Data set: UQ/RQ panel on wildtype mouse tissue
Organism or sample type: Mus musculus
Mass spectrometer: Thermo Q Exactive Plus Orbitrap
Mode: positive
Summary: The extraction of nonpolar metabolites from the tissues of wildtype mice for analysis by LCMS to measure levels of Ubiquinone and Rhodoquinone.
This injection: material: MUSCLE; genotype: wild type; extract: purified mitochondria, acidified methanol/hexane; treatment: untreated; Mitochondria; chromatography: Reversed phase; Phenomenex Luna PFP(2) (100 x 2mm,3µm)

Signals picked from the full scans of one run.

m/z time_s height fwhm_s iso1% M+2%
796.530 582 2.3e4 10 - -
748.539 582 1.9e4 1 - -
704.518 582 1.9e4 6 - -
632.642 582 1.4e4 1 - -
767.531 582 2.3e4 11 - -
732.555 582 1.9e4 8 61 -
730.422 582 1.7e4 3 - -
606.365 582 1.4e4 1 - -
608.387 582 3.5e4 1 26 -
652.414 582 2.7e4 1 - -
696.433 582 1.9e4 1 - -
740.461 582 1.7e4 1 - -
657.372 582 1.5e4 1 - -
840.548 582 2.3e4 1 - -
613.339 582 2.0e4 1 32 -
702.539 582 1.4e4 8 - -
687.418 582 1.5e4 1 - -
792.558 582 4.5e4 1 - -
815.520 582 1.9e4 1 - -
765.516 582 1.8e4 1 - -
649.434 582 1.5e4 2 - -
724.524 582 1.5e4 2 - -
778.573 582 1.4e4 1 - -
613.610 582 1.4e4 2 - -
839.528 583 3.2e4 3 - -
782.564 583 3.0e4 1 - -
658.699 583 3.0e4 2 - -
864.531 583 2.2e4 1 - -
746.556 583 1.8e4 2 - -
792.545 583 4.1e4 2 - -
685.393 583 3.9e4 3 40 -
835.601 583 3.4e4 4 - -
613.713 583 3.3e4 1 - -
845.430 583 2.6e4 2 56 -
638.651 583 2.0e4 2 - -
780.570 583 1.7e4 5 - -
927.770 583 1.7e4 2 - -
886.743 583 1.6e4 1 - -
735.574 583 1.5e4 2 - -
653.692 583 1.4e4 2 - -
880.605 583 1.4e4 2 - -
648.677 583 4.7e4 2 - -
752.534 583 3.5e4 2 - -
679.695 583 3.4e4 2 - -
676.688 583 2.7e4 2 - -
717.681 583 2.4e4 2 59 -
610.711 583 2.3e4 1 - -
615.710 583 2.0e4 2 - -
898.749 583 1.9e4 2 - -
927.747 583 1.7e4 1 - -
670.652 583 1.6e4 1 - -
873.705 583 1.4e4 2 - -
621.750 583 4.4e4 2 - -
611.714 583 3.7e4 2 - -
807.569 583 3.6e4 3 - -
647.674 583 3.4e4 2 - -
820.600 583 2.6e4 2 52 -
620.762 583 2.2e4 2 - -
697.659 583 2.1e4 2 - -
818.595 583 2.0e4 3 - -
696.655 583 2.0e4 2 - -
657.688 583 2.0e4 1 - -
662.721 583 2.0e4 1 66 -
763.623 583 2.0e4 2 - -
827.631 583 1.9e4 2 - -
663.711 583 1.4e4 2 - -
632.777 583 5.7e4 2 54 32
622.747 583 4.8e4 2 - -
623.742 583 4.5e4 2 - -
631.781 583 4.4e4 2 - -
680.692 583 3.0e4 2 - -
678.698 583 2.8e4 2 - -
649.671 583 2.6e4 2 - -
681.693 583 2.2e4 2 - -
819.602 583 2.1e4 3 - -
700.765 583 2.1e4 2 - -
675.691 583 2.0e4 1 - -
614.715 583 2.0e4 3 - -
901.553 583 1.9e4 1 - -
692.730 583 1.9e4 2 - -
657.703 583 1.9e4 3 - -
764.654 583 1.8e4 2 - -
812.641 583 1.8e4 1 - -
666.665 583 1.8e4 1 - -
650.666 583 1.7e4 1 - -
715.663 583 1.7e4 2 - -
661.718 583 1.7e4 2 - -
770.691 583 1.7e4 1 - -
801.607 583 1.5e4 2 - -
947.556 583 1.4e4 2 - -
863.626 583 1.4e4 1 - -
613.722 583 3.5e4 1 - -
624.733 583 3.2e4 2 - -
689.732 583 2.9e4 2 - -
626.739 583 2.7e4 1 - -
607.777 583 1.9e4 3 - -
629.792 583 1.7e4 1 - -
745.683 583 1.4e4 2 - -
690.738 584 2.8e4 2 - -
636.774 584 2.6e4 1 - -
657.989 584 1.9e4 2 41 -
682.685 584 1.9e4 2 - -
635.772 584 1.8e4 2 - -
603.773 584 1.7e4 1 - -
726.686 584 1.7e4 1 - -
800.615 584 1.7e4 2 - -
651.681 584 1.5e4 2 - -
667.662 584 1.5e4 2 - -
949.569 584 1.4e4 2 - -
627.772 584 1.4e4 1 - -
828.635 584 2.0e4 2 - -
938.549 584 1.9e4 1 - -
870.699 584 1.9e4 1 - -
706.696 584 1.8e4 2 - -
682.696 584 1.6e4 1 - -
802.621 584 1.5e4 2 - -
664.706 584 1.5e4 2 - -
625.400 584 1.4e4 2 - -
760.448 584 1.4e4 3 - -
627.719 584 1.4e4 1 - -
677.690 584 2.3e4 2 - -
716.660 584 1.7e4 2 - -
602.784 584 1.6e4 1 - -
687.727 584 1.6e4 2 - -
761.599 584 3.8e4 1 - -
787.599 584 2.2e4 6 - -
809.586 584 2.1e4 2 - -
708.688 584 2.0e4 1 - -
832.597 584 1.6e4 5 - -
784.594 584 1.6e4 2 - -
660.726 584 1.5e4 1 - -
840.539 584 3.0e4 2 - -
846.608 584 2.0e4 2 - -
811.617 584 1.8e4 2 - -
709.699 584 1.5e4 1 - -
805.451 584 1.5e4 2 - -
686.719 584 1.5e4 2 - -
790.527 584 4.2e4 1 - -
955.802 584 3.0e4 3 - -
780.584 584 1.7e4 1 - -
688.732 584 1.4e4 1 - -
806.445 585 2.1e4 5 - -
814.545 585 2.1e4 2 - -
729.418 585 1.8e4 2 - -
795.563 585 1.8e4 2 - -
954.792 585 5.1e4 7 - -
901.750 585 3.5e4 7 - -
858.712 585 1.6e4 3 - -
839.544 585 2.9e4 4 - -
886.766 585 2.6e4 4 - -
768.556 585 2.5e4 7 - -
805.442 585 1.8e4 3 - -
807.446 585 1.5e4 5 38 -
834.606 585 5.3e4 8 59 -
786.608 585 4.3e4 8 - -
872.727 585 3.7e4 6 53 -
752.554 585 2.8e4 5 48 -
793.556 585 2.8e4 6 - -
750.541 585 1.7e4 2 - -
724.528 585 1.4e4 3 - -
730.573 586 5.1e4 8 50 -
955.794 586 3.3e4 4 40 -
902.759 586 3.3e4 7 48 -
738.508 586 1.8e4 5 - -
784.584 586 1.7e4 6 68 -
783.573 586 1.6e4 5 - -
821.447 586 1.5e4 1 73 -
845.454 586 1.4e4 2 - -
838.536 586 5.4e4 7 - -
841.562 586 3.6e4 16 29 -
926.768 586 2.8e4 6 60 -
810.600 586 2.5e4 5 57 -
746.573 586 1.5e4 6 - -
900.746 586 6.3e4 6 - -
808.582 586 4.7e4 8 48 -
794.568 586 4.1e4 8 - -
815.544 586 1.9e4 4 - -
914.762 586 1.5e4 3 - -
758.572 586 3.8e4 7 - -
732.563 586 2.6e4 3 - -
846.628 586 2.2e4 2 - -
763.609 586 1.8e4 4 - -
783.559 586 1.5e4 2 - -
814.533 586 2.9e4 5 - -
748.517 586 1.5e4 1 - -
840.558 587 6.4e4 16 - -
749.530 587 3.0e4 15 68 40
816.711 587 1.8e4 9 - -
759.564 587 1.7e4 2 - -
813.695 587 1.5e4 3 - -
836.539 587 7.3e4 11 53 -
732.553 587 2.2e4 8 - -
651.535 587 1.8e4 6 - -
858.701 587 1.5e4 2 - -
703.531 587 1.6e4 6 67 -
874.655 587 1.5e4 1 - -
605.550 587 5.3e4 15 45 -
776.551 587 1.7e4 1 72 -
725.517 587 1.6e4 7 - -
812.526 587 2.5e4 3 - -
846.612 587 2.0e4 3 - -
723.510 588 1.5e4 31 - -
744.555 588 1.8e4 8 - -
748.530 588 1.4e4 8 - -
787.616 588 1.4e4 5 - -
846.618 588 2.0e4 14 - -
793.566 589 1.6e4 11 - -
692.522 589 1.5e4 14 - -
803.451 590 1.8e4 10 - -
854.418 591 1.5e4 10 - -
786.476 594 1.5e4 2 - -
732.549 594 1.4e4 4 - -
786.607 596 1.8e4 5 - -
810.596 597 1.4e4 4 - -
816.710 598 1.4e4 4 45 -
789.527 598 1.7e4 3 - -
732.557 599 1.4e4 5 - -
901.747 599 1.4e4 7 - -
789.505 599 1.6e4 4 - -
808.605 599 2.0e4 1 - -
745.496 601 1.7e4 5 - -
771.513 601 3.8e4 5 - -
812.523 601 3.2e4 54 60 37
808.465 601 3.2e4 2 53 -
624.859 601 1.5e4 1 - -
772.517 602 1.8e4 5 38 -
793.485 602 1.4e4 1 - -
814.539 603 1.4e4 2 - -
808.596 603 1.4e4 2 - -
802.478 604 1.9e4 5 - -
692.523 605 1.5e4 44 - -
789.502 605 1.4e4 1 - -
788.517 606 2.6e4 16 - -
623.503 611 3.3e4 34 - -
816.699 611 1.4e4 2 - -
732.552 612 1.6e4 6 - -
835.608 615 1.4e4 25 - -
732.551 616 1.6e4 9 - -
787.490 617 1.9e4 10 - -
741.539 617 1.9e4 8 - -
846.617 617 1.8e4 29 - -
624.506 617 1.6e4 20 - -
816.697 617 1.4e4 2 - -
841.563 618 2.0e4 20 - -
816.709 618 1.4e4 3 - -
872.723 619 1.4e4 1 - -
788.622 621 2.4e4 23 - -
634.453 622 1.4e4 15 - -
709.508 622 1.6e4 2 26 -
816.707 624 1.5e4 4 - -
649.520 624 1.4e4 27 - -
810.596 624 1.7e4 25 - -
788.641 625 2.8e4 6 - -
732.553 626 1.7e4 6 41 -
723.512 626 1.4e4 67 - -
703.580 627 1.5e4 4 - -
902.754 630 1.4e4 53 - -
789.623 631 1.4e4 11 - -
752.529 631 1.5e4 18 - -
732.553 632 1.7e4 9 - -
788.640 633 2.6e4 7 - -
793.559 633 2.1e4 48 - -
872.725 633 1.7e4 3 - -
741.531 633 3.7e4 45 - -
810.591 634 1.6e4 13 - -
816.709 635 1.4e4 3 - -
846.618 636 1.7e4 51 - -
786.608 637 1.7e4 36 57 -
835.606 637 1.4e4 21 - -
678.479 637 1.7e4 40 - -
709.512 639 1.9e4 41 - -
837.543 640 1.6e4 38 - -
788.640 641 2.7e4 4 - -
810.592 643 1.6e4 10 - -
816.699 645 1.4e4 14 - -
732.553 645 1.5e4 27 - -
788.638 650 2.6e4 16 - -
810.592 652 1.6e4 3 - -
810.587 660 1.5e4 10 - -
812.517 661 1.4e4 3 - -
709.511 664 1.6e4 31 - -
810.591 669 1.6e4 13 - -
732.551 674 1.6e4 14 - -
812.523 675 1.8e4 26 - -
793.562 677 1.6e4 9 - -
789.638 679 1.4e4 4 - -
789.637 684 1.4e4 3 - -
